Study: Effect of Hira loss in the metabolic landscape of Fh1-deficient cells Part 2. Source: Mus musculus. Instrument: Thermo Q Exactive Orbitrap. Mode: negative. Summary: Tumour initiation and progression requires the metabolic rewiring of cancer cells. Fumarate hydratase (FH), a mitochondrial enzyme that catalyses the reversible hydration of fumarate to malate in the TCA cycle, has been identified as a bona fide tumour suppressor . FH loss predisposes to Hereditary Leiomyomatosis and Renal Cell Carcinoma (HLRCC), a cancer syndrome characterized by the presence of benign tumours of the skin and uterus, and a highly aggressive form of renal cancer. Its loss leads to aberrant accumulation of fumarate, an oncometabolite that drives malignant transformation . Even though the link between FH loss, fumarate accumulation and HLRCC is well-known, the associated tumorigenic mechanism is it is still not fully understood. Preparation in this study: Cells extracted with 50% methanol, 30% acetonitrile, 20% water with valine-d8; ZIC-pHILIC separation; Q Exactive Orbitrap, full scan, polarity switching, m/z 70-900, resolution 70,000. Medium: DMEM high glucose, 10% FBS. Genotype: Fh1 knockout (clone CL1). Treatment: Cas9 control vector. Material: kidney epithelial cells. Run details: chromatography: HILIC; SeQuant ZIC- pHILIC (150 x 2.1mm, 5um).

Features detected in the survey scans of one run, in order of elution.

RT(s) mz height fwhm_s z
579 199.098 1.5e5 16 -
580 506.125 9.8e5 15 1
580 152.035 3.3e5 564 -
580 505.107 3.2e5 11 -
580 124.028 1.8e5 11 -
580 213.186 1.7e5 149 -
580 636.176 1.4e5 6 -
580 216.088 1.3e5 14 -
580 211.134 1.2e5 46 -
580 346.128 1.2e5 10 -
580 122.025 1.2e5 11 -
580 255.077 1.0e5 7 -
580 888.239 1.0e5 4 -
582 310.126 7.9e5 12 1
582 436.159 7.0e5 26 -
582 245.114 3.5e5 17 -
582 328.117 2.9e5 26 -
582 268.104 2.5e5 9 -
582 306.087 2.3e5 22 -
582 215.093 2.3e5 55 -
582 762.211 2.2e5 7 -
582 364.093 2.2e5 12 -
582 78.959 2.0e5 12 -
582 124.046 1.9e5 20 -
582 327.098 1.4e5 7 -
582 152.044 1.1e5 20 -
583 202.084 4.1e5 12 -
583 637.196 3.9e5 10 -
583 144.111 3.6e5 228 -
583 304.062 3.5e5 16 -
583 189.077 2.8e5 30 -
583 511.162 1.2e5 10 -
583 277.059 1.1e5 20 -
583 321.050 9.6e4 14 -
583 692.244 9.3e4 5 -
583 131.059 8.9e4 17 -
584 242.080 9.7e5 17 1
584 316.117 5.4e5 17 -
584 348.088 3.9e5 12 -
584 191.020 3.1e5 17 -
584 123.994 1.9e5 10 -
584 643.250 1.8e5 10 -
584 201.077 1.8e5 35 -
584 124.122 1.7e5 28 -
584 768.265 1.5e5 5 -
584 78.958 1.3e5 11 -
584 170.082 1.1e5 42 -
584 111.045 1.1e5 24 -
584 76.970 9.9e4 34 -
584 286.138 8.8e4 41 -
584 386.183 8.7e4 6 -
585 279.077 1.2e6 15 1
585 226.049 1.1e6 17 1
585 140.072 9.0e5 87 -
585 239.140 6.8e5 145 -
585 112.052 5.8e5 230 -
585 292.073 5.2e5 15 -
585 103.999 4.9e5 47 -
585 188.093 3.5e5 19 -
585 181.027 2.6e5 14 -
585 341.150 2.3e5 17 -
585 763.230 2.2e5 10 -
585 241.145 2.2e5 31 -
585 329.124 1.8e5 45 -
585 345.144 1.2e5 11 -
585 303.145 1.2e5 11 -
585 194.082 1.2e5 40 -
585 89.038 1.1e5 10 -
585 79.526 9.9e4 11 -
585 149.045 8.7e4 11 -
587 428.110 6.2e5 11 1
587 184.061 4.3e5 87 -
587 230.020 4.0e5 17 -
587 152.996 3.5e5 16 -
587 575.199 3.4e5 11 -
587 156.066 2.9e5 39 -
587 769.285 2.3e5 12 1
587 154.055 2.2e5 7 -
587 159.066 2.1e5 42 -
587 294.070 1.5e5 14 -
587 215.056 1.4e5 35 -
587 205.160 1.4e5 40 -
587 167.011 1.3e5 11 -
587 95.980 1.2e5 31 -
587 253.988 8.8e4 30 -
587 154.051 8.6e4 13 -
588 302.101 9.4e5 16 1
588 513.199 3.9e5 11 -
588 644.270 2.9e5 10 1
588 300.086 2.8e5 17 -
588 162.077 2.8e5 12 -
588 318.081 2.1e5 14 -
588 213.017 2.1e5 15 -
588 74.991 2.0e5 117 -
588 303.096 1.7e5 14 -
588 226.109 1.3e5 29 -
588 895.316 1.2e5 10 -
588 775.338 1.1e5 7 -
588 154.071 1.1e5 24 -
588 894.297 9.8e4 7 -
589 638.215 3.9e5 14 1
589 125.001 2.3e5 15 -
589 258.039 1.3e5 5 -
589 262.145 9.9e4 19 -
589 299.102 9.3e4 11 -
589 85.004 8.8e4 9 -
590 155.059 4.1e5 29 -
590 238.109 3.6e5 41 -
590 109.041 2.7e5 5 -
590 93.046 2.6e5 26 -
590 192.988 1.7e5 13 -
590 88.049 1.2e5 33 -
590 136.052 1.1e5 18 -
590 211.061 9.6e4 12 -
590 99.020 9.3e4 49 -
590 241.071 9.2e4 15 -
592 411.166 9.4e5 18 1
592 423.158 2.9e5 15 -
592 120.046 1.4e5 55 -
592 668.269 1.2e5 11 -
592 311.099 1.1e5 28 -
592 240.144 1.1e5 24 -
592 124.040 9.1e4 44 -
593 309.132 1.0e6 20 1
593 131.046 2.1e5 13 -
593 336.142 2.0e5 20 -
593 154.067 1.8e5 28 -
593 154.037 1.6e5 16 -
593 394.147 9.5e4 14 -
593 199.134 9.3e4 23 -
594 110.072 2.7e5 30 -
594 137.036 2.3e5 30 -
594 96.977 1.0e5 26 -
595 354.073 1.5e5 18 -
595 428.215 1.3e5 13 -
595 592.199 8.8e4 16 -
597 288.120 4.1e5 14 1
597 103.015 1.0e5 33 -
597 622.219 1.0e5 9 -
597 217.058 9.9e4 21 -
597 175.061 9.3e4 21 -
597 261.064 8.6e4 9 -
598 117.019 9.2e5 9 -
598 365.116 7.1e5 11 1
599 288.076 1.1e6 13 1
599 154.069 2.5e5 28 -
599 282.066 2.3e5 20 -
599 576.204 1.4e5 13 -
599 542.167 9.2e4 8 -
600 290.092 4.7e5 11 1
600 134.895 2.0e5 8 -
600 378.098 1.7e5 11 -
600 301.059 1.5e5 18 -
600 496.118 1.4e5 10 -
600 148.005 1.1e5 11 -
600 374.095 9.0e4 14 -
600 347.075 8.8e4 14 -
600 321.096 8.4e4 10 -
602 231.099 7.7e5 14 1
602 255.009 2.6e5 11 -
602 263.082 2.4e5 9 -
602 466.097 1.0e5 9 -
602 207.938 1.0e5 10 -
602 154.041 8.7e4 23 -
602 219.184 8.7e4 21 -
603 420.119 9.8e5 11 1
603 239.014 7.1e5 9 -
603 285.064 5.5e5 11 1
603 466.168 4.3e5 16 1
603 281.978 2.6e5 10 -
603 450.103 2.3e5 10 -
603 392.194 1.4e5 23 -
603 331.114 1.3e5 19 -
603 370.016 1.1e5 8 -
603 219.167 9.7e4 16 -
603 416.066 8.8e4 8 -
603 581.104 8.5e4 5 -
604 297.056 1.6e5 10 -
604 227.971 1.3e5 10 -
604 496.152 1.0e5 11 -
606 365.150 3.2e5 18 1
606 100.986 2.0e5 26 -
606 219.187 1.1e5 21 -
606 530.189 1.0e5 11 -
606 439.060 8.5e4 9 -
607 73.030 8.4e5 26 -
607 176.044 1.3e5 20 -
609 300.132 6.1e5 11 -
609 276.064 5.5e5 6 -
609 322.114 4.3e5 9 -
609 327.141 3.2e5 11 -
609 487.152 2.1e5 5 -
609 229.083 1.5e5 31 -
609 334.106 1.2e5 5 -
611 457.168 7.7e5 9 1
611 325.126 5.5e5 9 -
611 331.072 3.3e5 18 -
611 319.027 2.6e5 9 -
611 292.059 2.5e5 10 -
611 145.012 1.2e5 5 -
612 735.289 1.2e5 7 -
612 245.078 1.1e5 10 -
612 589.211 1.1e5 7 -
612 379.131 9.1e4 6 -
613 125.036 1.1e6 5 -
613 524.201 7.6e5 22 -
613 265.021 5.4e5 24 -
613 308.058 2.9e5 36 -
613 402.165 2.7e5 16 -
613 567.238 2.2e5 25 -
613 145.123 1.5e5 44 -
613 127.040 1.3e5 46 -
613 336.095 1.3e5 7 -
613 241.012 1.3e5 7 -
614 481.164 8.8e5 21 -
614 168.043 6.1e5 15 -
614 607.228 3.0e5 16 -
614 329.087 2.8e5 19 -
614 110.025 1.9e5 36 -
614 86.025 1.9e5 117 -
614 489.194 1.1e5 9 -
614 145.096 1.1e5 9 -
616 145.013 7.3e5 11 -
616 293.136 1.7e5 12 -
616 315.118 1.5e5 14 -
617 167.044 1.1e6 27 -
617 385.147 8.0e5 14 1
617 109.041 5.2e5 14 -
617 459.170 2.7e5 20 -
617 127.056 1.8e5 9 -
617 169.123 1.3e5 5 -
618 98.025 1.2e6 19 1
618 239.077 2.0e5 15 -
618 200.997 1.9e5 12 -
618 272.089 1.9e5 7 -
619 181.038 2.5e5 9 -
619 475.147 2.3e5 19 -
619 229.044 1.8e5 7 -
620 107.025 1.1e6 14 -
620 145.110 1.0e6 7 -
620 243.039 6.8e5 19 -
620 403.556 6.3e5 12 2
620 188.068 6.1e5 14 -
620 243.028 5.0e5 12 -
620 97.041 3.8e5 15 -
620 318.077 2.9e5 14 -
620 115.921 2.8e5 22 -
620 292.128 1.3e5 12 -
622 145.073 6.2e5 11 -
622 808.120 6.0e5 12 1
622 134.895 5.9e5 6 -
622 307.115 2.5e5 10 -
622 82.030 1.9e5 27 -
622 509.099 1.6e5 6 -
622 182.987 1.5e5 7 -
622 143.046 1.2e5 12 -
623 145.049 3.3e5 10 -
623 93.019 1.6e5 25 -
623 649.216 1.4e5 16 -
623 84.046 1.3e5 17 -
623 230.022 1.2e5 12 -
624 96.009 5.5e5 242 -
624 145.111 5.4e5 5 -
624 129.056 5.2e5 477 -
624 193.035 2.6e5 19 -
624 199.098 1.5e5 24 -
624 144.067 1.4e5 46 -
624 130.040 1.0e5 16 -
625 114.020 6.6e5 14 -
625 248.033 3.6e5 15 -
625 111.020 3.3e5 18 -
625 100.041 1.8e5 24 -
625 482.168 1.6e5 10 -
625 71.014 1.0e5 19 -
625 627.221 8.8e4 17 -
627 113.036 1.0e6 11 1
627 277.115 6.1e5 10 -
627 692.253 2.3e5 24 -
627 383.194 1.9e5 19 -
627 476.109 1.4e5 14 -
627 525.204 1.3e5 14 -
627 203.021 9.9e4 24 -
627 214.049 9.5e4 6 -
628 299.097 5.9e5 10 1
628 487.179 4.5e5 12 1
628 433.072 1.7e5 17 -
628 341.109 1.6e5 13 -
628 342.135 1.5e5 11 -
628 735.290 1.3e5 8 -
628 240.144 1.0e5 34 -
629 319.027 3.6e5 15 -
629 95.025 2.0e5 14 -
629 99.045 1.9e5 31 -
629 188.104 1.8e5 10 -
629 174.077 1.1e5 14 -
629 158.082 1.1e5 23 -
629 131.071 1.1e5 11 -
629 169.066 9.9e4 19 -
629 311.100 9.3e4 10 -
629 510.185 8.8e4 5 -
630 102.056 7.2e5 142 -
630 166.051 1.5e5 41 -
630 467.149 1.2e5 8 -
630 173.082 9.5e4 21 -
632 439.088 2.8e5 11 -
632 417.107 2.2e5 10 -
632 335.095 1.7e5 13 -
632 322.114 1.3e5 14 -
633 271.037 5.2e5 11 -
633 460.144 3.0e5 11 1
633 482.126 2.6e5 10 1
635 73.030 8.4e5 10 -
635 115.040 5.5e5 24 -
635 145.123 1.8e5 31 -
635 215.067 1.8e5 11 -
635 334.106 1.3e5 11 -
635 119.071 1.3e5 16 -
635 521.100 1.1e5 8 -
635 219.187 1.1e5 13 -
635 71.014 9.0e4 10 -
635 94.030 8.6e4 30 -
637 171.078 7.1e5 14 1
637 499.118 6.0e5 9 1
637 347.032 2.2e5 10 -
637 231.045 2.0e5 13 -
637 103.015 1.1e5 19 -
637 223.134 1.0e5 19 -
637 250.053 1.0e5 14 -
637 374.070 1.0e5 8 -
638 220.029 4.4e5 14 -
638 142.051 1.7e5 21 -
638 578.122 1.1e5 10 -
638 202.018 9.1e4 10 -
638 348.981 8.7e4 6 -
638 897.189 8.6e4 5 -
639 686.101 4.4e5 9 1
639 184.061 3.8e5 29 -
639 116.929 2.7e5 18 -
639 216.088 1.6e5 19 -
639 366.106 1.4e5 8 -
639 875.208 1.2e5 8 -
639 96.960 1.2e5 20 -
639 407.125 1.1e5 15 -
639 120.013 1.1e5 11 -
639 211.061 9.4e4 15 -
639 300.120 8.8e4 8 -
641 118.051 9.8e5 15 -
641 309.109 8.1e5 9 1
641 157.050 4.0e5 32 -
641 194.906 3.3e5 9 -
641 434.136 3.0e5 9 -
641 329.124 2.7e5 26 1
641 164.035 2.6e5 19 -
641 596.119 2.0e5 8 -
641 78.919 2.0e5 10 -
641 244.119 1.9e5 23 -
641 189.077 1.9e5 23 -
641 175.061 1.6e5 11 -
641 154.037 1.5e5 9 -
641 166.018 1.5e5 8 -
641 310.130 1.4e5 20 -
641 135.030 1.4e5 23 -
641 215.033 1.3e5 8 -
641 152.002 1.3e5 13 -
641 170.082 1.3e5 23 -
641 444.199 1.2e5 5 -
641 217.048 1.2e5 6 -
641 95.976 9.4e4 14 -
641 282.065 8.9e4 14 -
642 169.098 7.9e5 24 -
642 285.135 7.3e5 11 1
642 331.556 6.6e5 10 2
642 293.176 5.3e5 21 1
642 321.131 4.6e5 7 -
642 188.093 4.4e5 11 -
642 277.050 3.5e5 13 -
642 139.007 3.4e5 11 -
642 556.139 3.0e5 10 1
642 185.082 2.7e5 106 -
642 242.104 2.7e5 11 -
642 284.099 2.5e5 6 -
642 80.917 2.5e5 13 -
642 241.145 2.5e5 11 -
642 187.061 2.1e5 18 -
642 211.001 2.1e5 10 -
642 278.001 2.0e5 6 -
642 404.189 1.7e5 20 -
642 265.148 1.7e5 10 -
642 424.034 1.7e5 6 -
642 259.057 1.6e5 9 -
642 189.041 1.5e5 9 -
642 539.147 1.3e5 8 -
642 120.046 1.3e5 26 -
642 143.035 1.3e5 35 -
642 227.093 1.3e5 14 -
642 333.060 1.3e5 7 -
642 243.088 1.2e5 9 -
642 307.034 1.2e5 4 -
642 245.103 1.1e5 17 -
642 73.793 9.4e4 9 -
